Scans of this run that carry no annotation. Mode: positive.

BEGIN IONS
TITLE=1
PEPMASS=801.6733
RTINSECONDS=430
125.095 11
164.946 9
172.164 10
184.072 100
184.100 11
185.076 19
186.078 10
201.084 11
204.085 10
252.270 12
264.268 22
283.281 10
404.237 12
418.029 10
421.240 12
494.858 10
503.295 10
592.282 12
593.197 10
602.589 17
603.582 12
603.666 13
END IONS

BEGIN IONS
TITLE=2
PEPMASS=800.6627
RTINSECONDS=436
83.084 12
104.105 10
121.099 11
184.073 100
252.261 10
258.818 9
264.267 17
265.266 9
272.315 9
282.275 8
385.090 11
396.283 8
416.855 10
440.118 9
461.916 8
493.254 8
598.219 9
602.588 23
620.603 20
659.603 11
661.611 10
782.645 10
END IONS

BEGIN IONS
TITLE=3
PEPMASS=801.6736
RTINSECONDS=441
86.095 8
124.999 8
131.068 7
142.948 9
183.061 8
184.073 100
185.075 20
232.074 7
262.995 7
264.265 31
271.902 7
292.273 9
352.819 10
356.352 9
377.228 8
386.945 9
396.248 7
590.587 10
602.637 8
603.591 11
606.552 7
661.614 8
END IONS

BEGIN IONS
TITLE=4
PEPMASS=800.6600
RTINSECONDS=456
81.069 6
184.073 100
185.077 5
199.153 5
252.271 5
264.270 15
265.273 6
379.032 6
385.179 5
431.107 5
449.365 5
451.246 7
564.887 5
590.588 5
602.587 12
603.582 6
605.480 6
620.587 11
621.596 8
662.594 8
782.642 9
783.637 5
END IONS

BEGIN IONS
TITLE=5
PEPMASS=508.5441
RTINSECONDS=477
126.055 13
162.061 12
173.096 13
183.131 16
184.071 11
199.066 13
227.122 11
266.161 13
267.154 12
300.270 15
313.326 12
319.116 12
321.234 11
325.267 10
327.343 11
337.129 14
347.188 12
401.277 12
447.286 11
449.180 11
493.563 11
508.545 100
END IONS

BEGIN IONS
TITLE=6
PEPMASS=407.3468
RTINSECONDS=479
109.097 14
124.026 16
142.027 18
151.923 12
174.126 14
175.946 12
184.072 100
185.073 11
195.117 16
201.169 12
209.058 12
241.118 12
264.270 52
265.270 11
289.173 11
304.220 12
316.922 12
325.205 14
337.209 13
361.278 16
405.253 15
405.301 29
END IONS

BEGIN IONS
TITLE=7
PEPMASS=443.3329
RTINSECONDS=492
91.051 14
93.067 13
99.037 15
101.072 14
103.001 18
104.104 17
113.092 16
121.082 14
121.097 14
122.066 14
123.045 16
132.101 13
133.037 15
140.070 15
158.989 17
175.156 14
180.024 17
209.124 14
248.147 14
324.322 14
441.242 17
443.332 100
END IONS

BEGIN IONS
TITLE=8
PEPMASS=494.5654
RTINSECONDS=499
115.092 5
137.031 6
151.076 6
157.086 5
169.035 7
170.912 7
184.023 6
184.074 6
185.038 6
195.098 8
213.089 5
227.098 6
242.177 5
251.083 5
257.221 6
270.315 6
277.159 5
309.265 6
335.244 9
347.255 5
447.307 6
494.565 100
END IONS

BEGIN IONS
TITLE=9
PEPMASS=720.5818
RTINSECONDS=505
82.945 6
101.961 6
138.051 6
155.009 6
166.060 5
178.109 7
184.073 100
185.076 16
186.073 6
254.126 6
265.253 7
282.276 8
310.314 7
339.300 10
363.282 6
375.273 6
378.340 5
574.555 7
577.518 22
578.522 10
579.527 7
605.557 10
END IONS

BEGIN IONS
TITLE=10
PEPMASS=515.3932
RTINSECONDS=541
49.015 8
83.086 13
138.054 11
164.105 11
201.068 10
206.102 9
209.193 10
283.251 9
297.178 9
299.341 11
301.146 10
306.858 9
335.288 9
344.262 8
349.675 11
399.241 8
424.480 12
469.320 8
483.905 8
512.505 9
513.488 9
515.390 100
END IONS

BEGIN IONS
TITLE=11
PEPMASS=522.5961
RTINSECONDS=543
85.101 7
86.092 4
101.075 5
123.076 4
140.065 7
142.103 5
149.022 7
158.994 4
184.070 4
191.180 5
195.123 5
196.110 4
217.889 4
247.196 4
270.314 6
271.321 5
310.279 4
441.363 4
475.342 4
520.584 7
520.620 4
522.596 100
END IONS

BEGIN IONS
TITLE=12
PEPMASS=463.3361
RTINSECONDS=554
101.071 63
109.103 67
114.077 74
116.987 67
134.087 78
140.076 73
148.089 59
149.135 54
165.112 60
191.092 64
211.077 61
214.254 56
220.072 55
241.124 54
242.245 62
298.990 58
306.026 54
321.257 55
328.271 61
402.233 61
420.288 59
461.322 100
END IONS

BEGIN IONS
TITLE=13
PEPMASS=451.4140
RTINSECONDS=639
86.094 52
95.083 87
101.067 45
109.067 50
164.130 52
171.101 45
181.127 58
211.170 45
226.249 100
252.121 46
254.290 95
258.279 48
263.134 50
268.302 55
277.291 45
310.349 44
347.340 54
365.187 44
384.337 48
436.486 64
437.494 77
449.441 76
END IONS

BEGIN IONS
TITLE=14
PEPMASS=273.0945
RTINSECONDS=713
91.051 12
107.014 13
107.060 40
109.099 13
123.094 13
124.088 12
128.062 16
132.063 12
144.079 13
148.086 100
149.071 22
158.073 13
172.086 21
184.082 14
189.111 27
213.115 17
223.090 13
228.148 14
230.138 57
245.163 13
253.167 15
258.198 13
END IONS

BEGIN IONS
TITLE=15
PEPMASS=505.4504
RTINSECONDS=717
85.025 43
85.099 48
91.055 47
109.104 56
124.093 43
141.131 42
147.120 51
196.132 48
214.167 69
232.159 40
242.292 45
243.302 43
254.250 40
256.261 100
256.301 53
284.333 51
322.349 44
357.198 47
359.131 49
362.711 44
391.373 54
503.430 45
END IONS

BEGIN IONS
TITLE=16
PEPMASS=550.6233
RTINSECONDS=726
101.072 14
125.089 11
132.851 11
144.086 12
145.162 14
169.193 13
209.115 13
236.232 11
254.286 24
268.298 17
270.309 11
282.312 24
283.314 18
296.331 11
318.325 12
333.351 12
385.219 12
509.552 17
547.449 15
548.356 12
548.572 18
550.627 100
END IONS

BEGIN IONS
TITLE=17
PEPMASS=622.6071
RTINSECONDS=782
95.093 17
129.068 14
140.145 16
145.123 16
151.113 17
169.157 13
214.045 14
252.267 32
253.271 18
263.258 14
264.267 100
265.274 20
269.316 16
282.277 22
309.191 13
397.289 13
416.340 15
427.248 13
458.292 13
508.538 28
587.590 14
603.584 14
END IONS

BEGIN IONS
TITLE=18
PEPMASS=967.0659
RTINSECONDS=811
103.118 12
135.090 12
160.008 12
196.090 11
210.979 13
253.898 17
288.015 13
346.123 11
349.088 18
524.796 13
615.174 12
643.204 13
720.700 12
768.419 12
769.180 12
822.661 13
831.069 12
874.780 12
920.026 13
920.557 12
922.009 100
923.021 15
END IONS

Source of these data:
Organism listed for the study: Pseudomonas aeruginosa group
Instrument: maXis
Study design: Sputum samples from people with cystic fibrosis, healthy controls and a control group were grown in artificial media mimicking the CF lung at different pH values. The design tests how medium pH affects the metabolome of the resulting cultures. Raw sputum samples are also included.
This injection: material: sputum culture in artificial CF medium; setting: pH 8.5
Title: WinCF pH Experiments
MassIVE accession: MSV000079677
